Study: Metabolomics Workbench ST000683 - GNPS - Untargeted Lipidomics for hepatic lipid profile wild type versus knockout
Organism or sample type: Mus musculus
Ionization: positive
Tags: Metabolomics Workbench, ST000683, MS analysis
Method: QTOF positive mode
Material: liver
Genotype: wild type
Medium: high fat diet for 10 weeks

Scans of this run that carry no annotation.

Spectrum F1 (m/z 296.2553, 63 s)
149.023 ... 100
279.160 ... 22
205.086 ... 18
296.256 ... 10
121.029 ... 3

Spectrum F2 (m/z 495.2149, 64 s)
495.214 ... 100
184.073 ... 39
185.076 ... 12
477.313 ... 10
104.108 ... 3
124.999 ... 2
435.157 ... 2
312.259 ... 2
435.181 ... 1
105.110 ... 1
460.288 ... 1
319.193 ... 1
478.304 ... 1
477.215 ... 1
59.064 ... 1
477.253 ... 1
86.097 ... 1
437.190 ... 1

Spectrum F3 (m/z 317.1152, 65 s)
317.116 ... 100
282.252 ... 38
300.263 ... 14
246.228 ... 6
264.244 ... 5
256.966 ... 4
281.253 ... 3
124.118 ... 2
236.245 ... 1
133.102 ... 1
123.117 ... 1
254.265 ... 1
162.137 ... 1
299.252 ... 1
81.073 ... 1
180.141 ... 1
182.163 ... 1
142.130 ... 1
136.116 ... 1
134.103 ... 1
175.155 ... 1
97.102 ... 1

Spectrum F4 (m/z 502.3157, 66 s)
502.310 ... 100
361.273 ... 29
88.112 ... 15
313.275 ... 2
415.208 ... 2
269.224 ... 2
493.831 ... 2
203.174 ... 2
485.284 ... 2
119.084 ... 1
485.332 ... 1
467.278 ... 1
485.258 ... 1
247.205 ... 1
361.308 ... 1
435.345 ... 1
291.229 ... 1
416.224 ... 1
59.061 ... 1
379.294 ... 1
484.293 ... 1
467.250 ... 1

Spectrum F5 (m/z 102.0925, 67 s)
60.047 ... 100
102.092 ... 59
60.083 ... 27
57.072 ... 3

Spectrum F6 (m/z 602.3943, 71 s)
544.339 ... 100
184.073 ... 34
602.392 ... 17
526.327 ... 4

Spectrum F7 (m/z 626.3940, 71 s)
568.339 ... 100
184.074 ... 29
626.386 ... 21
550.328 ... 4

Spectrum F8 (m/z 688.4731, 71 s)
274.274 ... 100
544.343 ... 40
590.318 ... 17
606.296 ... 12
184.073 ... 11
628.266 ... 6
531.251 ... 5
616.180 ... 5
568.347 ... 4
606.263 ... 4
628.313 ... 4
539.317 ... 3
585.187 ... 3
547.221 ... 2
542.306 ... 2
573.483 ... 2
531.276 ... 2
516.298 ... 2

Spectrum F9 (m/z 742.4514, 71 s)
742.452 ... 100
568.342 ... 97
184.074 ... 25
550.330 ... 3

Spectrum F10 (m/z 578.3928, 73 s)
520.339 ... 100
184.073 ... 36
578.391 ... 21
502.331 ... 3

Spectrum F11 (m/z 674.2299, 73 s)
616.177 ... 100
614.181 ... 46
674.225 ... 31
557.161 ... 3

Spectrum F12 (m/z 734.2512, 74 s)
616.177 ... 100
674.228 ... 24
734.247 ... 10

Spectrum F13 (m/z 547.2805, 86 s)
184.074 ... 100
185.077 ... 26
529.351 ... 10
530.378 ... 10
125.000 ... 3

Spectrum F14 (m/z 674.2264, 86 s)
616.177 ... 100
614.182 ... 66
674.230 ... 34
557.167 ... 3

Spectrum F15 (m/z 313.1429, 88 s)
149.023 ... 100
91.054 ... 90
313.143 ... 55
205.085 ... 27
239.071 ... 7
296.231 ... 6
212.123 ... 5
295.220 ... 5
229.160 ... 4
88.111 ... 3
211.148 ... 3
281.228 ... 3
65.040 ... 3
123.077 ... 3
81.074 ... 3
121.030 ... 2

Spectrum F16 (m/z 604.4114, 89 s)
546.355 ... 100
184.073 ... 33
604.413 ... 27
528.350 ... 4

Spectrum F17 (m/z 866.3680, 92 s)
866.370 ... 100
638.159 ... 77
594.174 ... 10
518.339 ... 5
459.248 ... 5
518.311 ... 4
521.138 ... 4
594.153 ... 4
656.162 ... 3
496.357 ... 3
808.580 ... 2
656.206 ... 2
836.973 ... 2
521.121 ... 2
806.197 ... 2

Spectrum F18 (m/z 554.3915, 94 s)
496.340 ... 100
554.393 ... 14
184.074 ... 14
478.330 ... 9
104.108 ... 3

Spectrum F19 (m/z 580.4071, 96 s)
522.357 ... 100
184.073 ... 42
301.142 ... 4
302.142 ... 4
504.342 ... 3
497.340 ... 3

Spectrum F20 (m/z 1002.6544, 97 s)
1002.660 ... 100
991.671 ... 15
496.340 ... 7
992.681 ... 4
616.181 ... 3
518.324 ... 3
754.991 ... 1
510.354 ... 1
674.232 ... 1
497.343 ... 1
478.330 ... 1
755.498 ... 1
104.108 ... 1
999.473 ... 1
459.249 ... 1
924.586 ... 1
910.559 ... 1

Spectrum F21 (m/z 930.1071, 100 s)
765.981 ... 100
930.099 ... 82
518.321 ... 79
766.483 ... 60
459.248 ... 14
870.527 ... 14
519.324 ... 10
757.401 ... 7
617.176 ... 6
910.547 ... 5
924.556 ... 4
618.177 ... 4
104.107 ... 4
496.337 ... 4
534.295 ... 3
476.276 ... 3
763.539 ... 2

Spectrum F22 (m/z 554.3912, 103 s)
496.340 ... 100
554.394 ... 14
184.074 ... 12
478.331 ... 8
104.107 ... 3

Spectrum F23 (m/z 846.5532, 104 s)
518.320 ... 100
846.554 ... 42
575.503 ... 9
459.247 ... 6
573.485 ... 6
549.484 ... 5
314.338 ... 4
547.479 ... 2

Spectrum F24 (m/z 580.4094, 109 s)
522.355 ... 100
580.407 ... 14
184.073 ... 12
504.344 ... 6
104.107 ... 2

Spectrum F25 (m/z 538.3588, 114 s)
538.355 ... 100
480.313 ... 26
480.344 ... 19
184.074 ... 15
397.296 ... 9
478.181 ... 6
59.061 ... 5
462.291 ... 3
339.284 ... 3
532.339 ... 3
465.172 ... 3
339.295 ... 2
521.189 ... 2
497.186 ... 2
497.171 ... 2
478.200 ... 1
521.516 ... 1
477.173 ... 1
104.107 ... 1
124.999 ... 1
147.022 ... 1
521.157 ... 1

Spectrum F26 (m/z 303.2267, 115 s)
285.298 ... 100
255.288 ... 17
241.271 ... 15
285.245 ... 11
267.281 ... 9
60.049 ... 8
159.114 ... 7
261.179 ... 6
215.187 ... 6
285.175 ... 5
267.207 ... 5
69.073 ... 5
286.242 ... 5
119.086 ... 5
95.087 ... 4
131.086 ... 4
267.298 ... 4
109.104 ... 4
67.054 ... 4
161.106 ... 4
283.284 ... 4
285.218 ... 4

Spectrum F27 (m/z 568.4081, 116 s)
510.356 ... 100
568.407 ... 15
184.073 ... 13
492.345 ... 7
104.108 ... 2

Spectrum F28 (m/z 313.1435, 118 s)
149.024 ... 100
91.055 ... 58
313.143 ... 52
205.088 ... 31
239.071 ... 7
235.146 ... 6
296.145 ... 5
212.090 ... 4
212.126 ... 4
170.122 ... 4
296.190 ... 3
97.065 ... 2
121.035 ... 2
170.075 ... 2
110.061 ... 2

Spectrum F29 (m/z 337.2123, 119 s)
59.063 ... 100
337.213 ... 75
319.193 ... 22
320.294 ... 13
279.094 ... 9
201.046 ... 7
302.293 ... 6
151.097 ... 6
254.160 ... 5
295.205 ... 5
152.099 ... 3
89.065 ... 3
170.991 ... 3
319.306 ... 3
254.135 ... 2
319.154 ... 2

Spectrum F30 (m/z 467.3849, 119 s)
467.385 ... 100
59.063 ... 29
325.206 ... 2
407.192 ... 1
369.226 ... 1
303.213 ... 1
281.160 ... 1
431.183 ... 1

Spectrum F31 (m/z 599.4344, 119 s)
319.194 ... 100
219.173 ... 18
512.357 ... 14
470.238 ... 12
184.071 ... 7
526.310 ... 6
511.344 ... 6
526.278 ... 5
364.185 ... 4
531.256 ... 3
111.090 ... 3
511.371 ... 3
346.166 ... 3
321.232 ... 2
104.111 ... 2
459.239 ... 2

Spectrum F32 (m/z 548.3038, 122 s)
531.273 ... 100
548.306 ... 48
119.086 ... 45
397.201 ... 19
263.128 ... 18
133.065 ... 12
411.180 ... 11
307.118 ... 7
489.237 ... 7
184.073 ... 5
235.148 ... 4
530.361 ... 3
243.101 ... 2

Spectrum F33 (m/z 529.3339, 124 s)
529.329 ... 100
492.344 ... 16
104.106 ... 10
499.799 ... 9
329.202 ... 8
512.213 ... 6
409.263 ... 5
330.210 ... 5
328.200 ... 5
327.288 ... 4
301.130 ... 4
512.411 ... 4
134.088 ... 3
162.943 ... 2
486.262 ... 2
467.353 ... 2
445.217 ... 2
240.102 ... 2
286.932 ... 2
357.194 ... 2
302.316 ... 2
469.203 ... 2

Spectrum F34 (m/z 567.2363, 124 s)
567.239 ... 100
447.275 ... 12
526.246 ... 10
509.382 ... 10
59.063 ... 8
508.365 ... 5
507.256 ... 3
507.285 ... 3
507.306 ... 3
550.358 ... 3
510.343 ... 1
507.328 ... 1
507.068 ... 1
485.120 ... 1
403.287 ... 1
447.250 ... 1
447.316 ... 1
429.266 ... 1

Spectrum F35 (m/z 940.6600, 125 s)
532.336 ... 100
940.657 ... 51
473.266 ... 8
589.321 ... 3

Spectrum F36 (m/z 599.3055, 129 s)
531.273 ... 100
111.092 ... 33
119.085 ... 30
219.176 ... 21
69.047 ... 15
397.202 ... 13
263.132 ... 10
470.214 ... 9
411.172 ... 8
582.370 ... 8
539.185 ... 8
479.157 ... 5
243.102 ... 5
184.067 ... 5
179.104 ... 4
307.124 ... 3

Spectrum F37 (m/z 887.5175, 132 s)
399.308 ... 100
887.523 ... 28
827.519 ... 4

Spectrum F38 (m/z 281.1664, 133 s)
151.027 ... 100
150.027 ... 82
149.023 ... 59
281.164 ... 23
207.092 ... 17
206.089 ... 12
122.032 ... 5
205.085 ... 4
121.029 ... 4
123.034 ... 3
65.042 ... 3

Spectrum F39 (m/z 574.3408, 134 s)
279.158 ... 100
149.023 ... 54
205.087 ... 48
454.185 ... 34
515.277 ... 31
184.072 ... 29
556.380 ... 18
557.300 ... 14
515.214 ... 9
146.983 ... 7
453.185 ... 6
425.325 ... 6
539.293 ... 6
514.218 ... 6
104.106 ... 5
261.036 ... 5
317.178 ... 4
427.303 ... 4
369.322 ... 4
369.296 ... 4
572.580 ... 4
533.187 ... 4

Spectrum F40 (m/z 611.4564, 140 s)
524.372 ... 100
295.195 ... 11
551.435 ... 11
184.074 ... 9
506.351 ... 4
506.372 ... 2

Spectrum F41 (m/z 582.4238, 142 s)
524.371 ... 100
582.426 ... 14
184.073 ... 11
506.362 ... 9
104.107 ... 2

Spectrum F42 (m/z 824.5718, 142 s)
824.563 ... 100
546.355 ... 45
487.282 ... 13
465.234 ... 12
568.329 ... 4
524.373 ... 3
525.379 ... 2
551.506 ... 2
562.326 ... 1
555.329 ... 1
554.836 ... 1
530.373 ... 1

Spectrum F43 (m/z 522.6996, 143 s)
184.073 ... 100
459.221 ... 89
504.342 ... 31
500.801 ... 31
491.798 ... 25
506.355 ... 25
492.298 ... 23
477.232 ... 20
104.107 ... 19
339.294 ... 17
501.303 ... 15
192.956 ... 14
460.228 ... 11
501.321 ... 9
136.932 ... 9
341.314 ... 7
125.001 ... 6
520.670 ... 6
491.774 ... 6
491.782 ... 5
403.207 ... 5
482.796 ... 5

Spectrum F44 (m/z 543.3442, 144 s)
543.344 ... 100
506.356 ... 14
104.108 ... 8
513.805 ... 6
459.218 ... 4
341.306 ... 3
506.291 ... 2
162.946 ... 2
514.306 ... 2
447.212 ... 2
240.101 ... 2
507.356 ... 2
503.250 ... 2
541.620 ... 1
447.286 ... 1
316.948 ... 1
184.073 ... 1
323.221 ... 1
342.312 ... 1
373.195 ... 1
86.098 ... 1
484.258 ... 1

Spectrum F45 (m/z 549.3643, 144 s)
549.365 ... 100
532.276 ... 40
490.286 ... 27
489.286 ... 8
119.086 ... 7
398.201 ... 3
120.090 ... 3
412.183 ... 2
104.110 ... 2
133.065 ... 2
342.307 ... 1
308.126 ... 1
264.131 ... 1
411.170 ... 1
343.312 ... 1
263.128 ... 1

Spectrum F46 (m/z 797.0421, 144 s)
546.353 ... 100
524.370 ... 95
797.035 ... 92
487.277 ... 17
525.374 ... 17
547.356 ... 15
184.074 ... 9
506.360 ... 7
104.107 ... 6
507.380 ... 3
785.443 ... 2
386.080 ... 2
488.285 ... 2

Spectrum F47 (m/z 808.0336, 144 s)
546.353 ... 100
487.280 ... 20
808.031 ... 18
547.352 ... 16
488.279 ... 2

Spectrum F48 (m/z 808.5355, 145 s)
546.351 ... 100
808.546 ... 71
547.355 ... 53
487.279 ... 24
488.283 ... 10
543.343 ... 5
548.368 ... 5
548.345 ... 3
184.072 ... 3
104.110 ... 3
747.477 ... 2

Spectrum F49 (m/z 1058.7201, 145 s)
1058.721 ... 100
1047.737 ... 20
524.371 ... 7
1048.740 ... 6
546.353 ... 4
1055.845 ... 1
538.390 ... 1
506.354 ... 1
525.380 ... 1
797.034 ... 1
104.107 ... 1
797.533 ... 1
980.623 ... 1
805.020 ... 1
797.053 ... 1
184.074 ... 1

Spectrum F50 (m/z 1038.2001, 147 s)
1038.198 ... 100
524.371 ... 79
546.352 ... 35
525.375 ... 28
1028.670 ... 21
1027.668 ... 18
547.354 ... 14
797.537 ... 5
1029.682 ... 3
184.072 ... 3
506.367 ... 3
526.375 ... 3
487.279 ... 3
966.608 ... 2
967.608 ... 2
1029.643 ... 2

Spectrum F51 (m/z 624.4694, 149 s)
524.370 ... 100
624.470 ... 27
184.073 ... 9
506.356 ... 6
566.384 ... 3

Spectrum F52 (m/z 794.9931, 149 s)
546.351 ... 100
794.989 ... 71
487.281 ... 31
547.355 ... 18
735.263 ... 6
562.330 ... 6
488.281 ... 5
104.108 ... 4
524.369 ... 3
735.462 ... 2

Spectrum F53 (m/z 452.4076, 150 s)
239.149 ... 100
435.366 ... 51
133.086 ... 20
89.061 ... 14
177.113 ... 6
195.124 ... 2
151.096 ... 2

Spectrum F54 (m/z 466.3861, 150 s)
466.387 ... 100
407.319 ... 13
305.232 ... 11
85.030 ... 4
365.284 ... 3
305.280 ... 3
346.256 ... 1
236.147 ... 1
249.246 ... 1
151.142 ... 1
109.102 ... 1
95.087 ... 1
365.320 ... 1
332.145 ... 1
331.146 ... 1
448.312 ... 1

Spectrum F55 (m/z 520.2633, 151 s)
503.233 ... 100
377.092 ... 100
433.151 ... 40
477.237 ... 34
321.029 ... 31
459.223 ... 30
184.074 ... 12
147.022 ... 6
502.349 ... 5
503.315 ... 4
447.172 ... 3
136.933 ... 3
477.267 ... 3
460.244 ... 3
403.197 ... 3
175.020 ... 3
461.252 ... 2
461.332 ... 2
502.276 ... 2
485.373 ... 2

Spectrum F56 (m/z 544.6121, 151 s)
485.262 ... 100
527.340 ... 56
339.288 ... 52
509.384 ... 49
184.073 ... 48
104.108 ... 14
483.190 ... 14
507.359 ... 13
487.280 ... 13
227.131 ... 12
245.140 ... 12
527.373 ... 11
514.822 ... 11
231.211 ... 10
526.389 ... 7
508.367 ... 6
397.306 ... 6
125.000 ... 6
484.117 ... 5
247.212 ... 4
355.285 ... 4
86.099 ... 4

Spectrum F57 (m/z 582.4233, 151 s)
524.371 ... 100
582.424 ... 13
184.073 ... 10
506.360 ... 8
104.108 ... 2

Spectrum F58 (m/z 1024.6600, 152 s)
524.371 ... 100
964.530 ... 83
1024.652 ... 67
963.522 ... 33
902.460 ... 22
525.375 ... 20
1001.577 ... 15
543.266 ... 11
482.325 ... 11
902.505 ... 11
542.258 ... 10
659.277 ... 9
741.946 ... 9
546.341 ... 7
387.400 ... 7
742.293 ... 7
982.608 ... 7
387.200 ... 7
546.370 ... 6
1001.604 ... 6
547.354 ... 6
1006.590 ... 6

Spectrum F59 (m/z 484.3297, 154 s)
484.331 ... 100
343.312 ... 44
466.323 ... 22
341.305 ... 11
342.309 ... 9
423.278 ... 4
312.317 ... 3
310.315 ... 2
311.318 ... 1
464.322 ... 1

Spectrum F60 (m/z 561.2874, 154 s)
561.292 ... 100
459.213 ... 19
520.263 ... 14
520.289 ... 13
59.063 ... 9
479.196 ... 4
439.096 ... 3
501.302 ... 2
84.079 ... 1

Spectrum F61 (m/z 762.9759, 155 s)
524.365 ... 100
127.099 ... 94
616.169 ... 44
525.379 ... 21
762.986 ... 18
703.261 ... 10
485.195 ... 10
616.218 ... 10
613.219 ... 10
184.076 ... 9
703.304 ... 8
643.326 ... 8
506.368 ... 7
703.429 ... 6
341.313 ... 4
703.233 ... 4
702.114 ... 4
143.158 ... 4
126.112 ... 3
701.436 ... 2

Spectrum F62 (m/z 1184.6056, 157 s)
531.276 ... 100
1184.608 ... 57
548.300 ... 17
397.202 ... 5
637.305 ... 5
547.356 ... 5
546.353 ... 4
411.182 ... 3
119.086 ... 2

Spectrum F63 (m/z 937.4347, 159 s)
659.287 ... 100
937.438 ... 93
301.141 ... 38
